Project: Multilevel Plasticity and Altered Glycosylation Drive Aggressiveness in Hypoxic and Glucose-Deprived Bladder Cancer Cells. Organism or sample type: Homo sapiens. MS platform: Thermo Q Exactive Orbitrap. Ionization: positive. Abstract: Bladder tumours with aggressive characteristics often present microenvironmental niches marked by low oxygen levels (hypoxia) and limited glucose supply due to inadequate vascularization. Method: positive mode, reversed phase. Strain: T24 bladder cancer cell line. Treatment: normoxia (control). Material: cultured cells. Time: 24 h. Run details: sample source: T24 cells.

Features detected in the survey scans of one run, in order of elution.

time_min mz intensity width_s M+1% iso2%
4.54 137.0000 9.1e4 245 - -
4.54 159.1167 6.0e4 23 - -
4.54 225.1095 6.0e4 39 - -
4.54 164.1264 5.8e4 14 - -
4.56 90.0090 2.7e5 19 - -
4.56 230.1749 7.5e4 6 - -
4.56 141.1273 7.0e4 62 - -
4.56 160.9868 6.6e4 51 - -
4.58 214.1800 2.1e5 15 - -
4.58 136.0259 2.0e5 195 - -
4.58 98.5158 1.0e5 87 - -
4.58 192.9764 6.4e4 51 - -
4.58 156.9943 6.3e4 46 - -
4.60 169.1223 3.1e5 23 - -
4.60 157.0494 1.1e5 5 - -
4.60 249.9385 9.8e4 183 - -
4.60 179.1430 7.1e4 19 - -
4.60 143.0454 6.8e4 32 - -
4.60 170.1539 6.8e4 24 - -
4.60 182.9937 5.7e4 19 - -
4.60 416.8491 5.7e4 14 - -
4.60 102.0069 5.6e4 20 - -
4.60 183.9820 4.6e4 10 - -
4.63 277.1279 2.2e5 6 - -
4.63 165.9828 2.2e5 271 - -
4.63 161.0501 1.6e5 165 - -
4.63 299.1100 1.4e5 6 - -
4.63 236.1619 1.3e5 13 - -
4.63 326.9204 1.1e5 184 - -
4.63 203.0913 7.8e4 5 - -
4.63 153.9983 7.3e4 89 - -
4.63 213.9829 7.0e4 98 - -
4.63 295.9682 6.6e4 83 - -
4.65 246.1521 2.9e5 9 - -
4.65 401.8740 8.7e4 52 - -
4.65 98.4865 5.9e4 50 - -
4.65 288.9064 5.7e4 41 - -
4.67 154.9383 1.3e5 80 - -
4.67 272.9195 9.8e4 274 - -
4.67 179.9855 9.1e4 212 - -
4.67 183.1379 6.3e4 14 - -
4.67 153.0544 5.7e4 13 - -
4.67 206.1173 5.4e4 19 - -
4.67 215.1642 5.1e4 25 - -
4.69 113.9696 7.5e4 34 - -
4.69 137.0709 5.4e4 23 - -
4.69 103.0168 5.1e4 11 - -
4.71 163.4909 8.8e4 19 - -
4.71 146.0385 7.9e4 99 - -
4.71 261.8875 6.3e4 31 - -
4.71 309.9480 6.2e4 15 - -
4.71 111.5412 6.2e4 26 - -
4.73 251.1252 1.1e5 20 - -
4.73 143.0851 6.4e4 27 - -
4.75 113.9971 1.3e5 29 - -
4.75 302.1441 1.2e5 187 - -
4.75 125.9487 6.7e4 75 - -
4.75 182.9192 6.1e4 75 - -
4.77 88.5097 3.0e5 256 - -
4.77 168.1243 5.6e4 17 - -
4.77 74.0329 4.4e4 8 - -
4.79 269.9209 1.1e5 264 - -
4.79 109.9896 1.0e5 103 - -
4.79 175.1117 5.0e4 10 - -
4.79 462.1461 4.9e4 17 - -
4.82 296.9644 1.4e5 153 - -
4.82 298.9251 8.1e4 66 - -
4.82 125.9912 5.9e4 14 - -
4.82 140.1150 5.6e4 18 - -
4.84 329.9327 9.5e4 148 - -
4.84 83.0152 7.9e4 346 - -
4.84 91.0250 6.0e4 18 - -
4.84 183.9820 5.7e4 22 - -
4.84 219.9724 5.6e4 9 - -
4.86 113.9603 1.3e5 42 - -
4.86 512.4753 1.2e5 116 - -
4.86 154.9847 1.2e5 8 - -
4.86 243.9215 1.1e5 181 - -
4.86 498.4596 7.8e4 18 - -
4.86 528.4986 7.4e4 22 - -
4.86 172.9772 5.4e4 11 - -
4.88 195.9935 1.6e5 224 - -
4.88 116.0021 9.1e4 370 - -
4.88 200.0830 8.2e4 32 - -
4.88 537.1656 6.0e4 38 - -
4.88 379.0836 5.7e4 15 - -
4.88 189.1103 5.7e4 10 - -
4.90 362.3261 2.7e5 9 - -
4.90 290.2687 2.0e5 9 - -
4.90 215.1252 6.5e4 37 - -
4.90 71.9409 5.6e4 38 - -
4.90 102.0618 5.3e4 30 - -
4.92 261.1095 8.7e4 10 - -
4.92 113.9769 7.7e4 9 - -
4.92 160.9868 6.6e4 23 - -
4.94 155.9871 1.4e5 231 - -
4.94 113.9599 1.3e5 27 - -
4.94 155.0412 1.2e5 144 - -
4.94 164.1264 7.5e4 22 - -
4.94 145.9852 5.7e4 15 - -
4.94 98.5385 5.6e4 28 - -
4.94 126.9555 5.4e4 23 - -
4.96 186.2216 1.8e5 10 - -
4.96 136.0642 1.6e5 92 - -
4.96 154.9837 1.1e5 39 - -
4.96 233.9665 9.8e4 157 - -
4.96 167.1430 8.6e4 128 - -
4.96 289.9267 7.7e4 89 - -
4.96 104.0091 7.7e4 154 - -
4.96 221.9439 6.6e4 25 - -
4.96 183.0511 6.4e4 48 - -
4.96 124.0760 6.1e4 14 - -
4.96 99.0445 5.5e4 15 - -
4.99 199.1804 1.7e5 14 - -
4.99 299.9227 1.2e5 177 - -
4.99 113.9324 1.2e5 13 - -
4.99 135.9807 1.1e5 14 - -
4.99 134.0966 6.2e4 44 - -
4.99 229.8928 5.7e4 19 - -
4.99 219.1127 5.6e4 24 - -
5.01 267.0788 1.8e5 8 - -
5.01 98.5156 1.0e5 75 - -
5.01 129.0523 4.7e4 8 - -
5.03 83.0394 8.8e4 216 - -
5.03 149.0598 5.6e4 15 - -
5.05 138.0628 7.2e4 53 - -
5.05 109.0110 6.2e4 46 - -
5.05 173.9293 5.3e4 8 - -
5.07 136.0386 9.8e4 29 - -
5.07 163.4908 7.3e4 22 - -
5.07 125.9909 6.1e4 9 - -
5.07 123.0917 5.9e4 11 - -
5.09 110.5189 1.3e5 228 - -
5.09 225.0291 7.3e4 55 - -
5.09 445.1196 6.2e4 17 - -
5.09 138.0912 5.3e4 10 - -
5.11 205.9716 7.7e4 114 - -
5.11 225.1094 7.6e4 27 - -
5.11 130.0434 5.5e4 15 - -
5.11 149.0295 5.2e4 9 - -
5.11 167.0701 5.2e4 5 - -
5.13 244.2633 2.1e5 10 - -
5.13 302.9137 7.2e4 30 - -
5.13 109.0845 5.2e4 15 - -
5.15 417.8461 1.3e5 151 - -
5.15 166.9908 1.2e5 240 - -
5.15 140.0212 7.0e4 14 - -
5.15 182.9768 6.2e4 16 - -
5.15 91.0548 6.1e4 15 - -
5.17 90.0090 3.0e5 32 - -
5.17 170.9851 2.2e5 235 - -
5.17 197.1536 8.6e4 185 - -
5.17 166.9544 5.9e4 10 - -
5.17 281.1650 5.8e4 20 - -
5.20 256.2632 1.1e5 10 - -
5.20 171.9593 1.1e5 437 - -
5.20 179.1179 9.2e4 326 - -
5.20 148.4745 6.9e4 67 - -
5.20 149.9528 6.5e4 84 - -
5.20 267.1546 6.3e4 9 - -
5.20 416.8493 6.2e4 20 - -
5.20 125.9912 6.1e4 18 - -
5.20 298.9251 5.9e4 23 - -
5.22 83.5365 1.8e5 385 - -
5.22 251.1803 1.0e5 10 - -
5.22 154.4858 1.0e5 196 - -
5.22 159.1167 5.6e4 33 - -
5.22 98.4866 5.1e4 11 - -
5.24 252.1400 2.5e5 8 - -
5.24 260.6304 2.1e5 8 - -
5.24 184.0730 1.3e5 6 - -
5.24 240.0993 1.3e5 8 - -
5.24 211.1692 1.3e5 20 - -
5.24 318.0772 1.1e5 6 - -
5.24 234.2038 9.4e4 15 - -
5.24 462.2583 8.8e4 6 - -
5.24 267.1171 7.5e4 5 - -
5.24 179.1430 6.7e4 15 - -
5.24 110.1048 6.0e4 8 - -
5.24 195.0198 5.3e4 29 - -
5.26 266.1514 3.4e5 15 - -
5.26 175.1481 9.9e4 18 - -
5.26 197.0371 9.2e4 249 - -
5.28 184.9893 5.1e4 13 - -
5.30 126.9897 3.0e5 367 - -
5.30 193.1587 1.6e5 18 - -
5.30 113.9972 9.5e4 11 - -
5.30 155.0429 8.5e4 8 - -
5.30 498.4594 6.9e4 13 - -
5.30 205.1586 5.0e4 12 - -
5.32 242.2841 1.8e5 10 - -
5.32 215.1252 5.5e4 5 - -
5.35 181.1222 1.5e5 17 - -
5.35 239.1640 1.1e5 9 - -
5.37 90.0089 2.5e5 9 - -
5.37 115.9643 2.0e5 243 - -
5.37 214.2528 1.4e5 11 - -
5.37 113.9599 1.2e5 119 - -
5.37 91.0250 6.8e4 19 - -
5.37 186.9811 5.7e4 10 - -
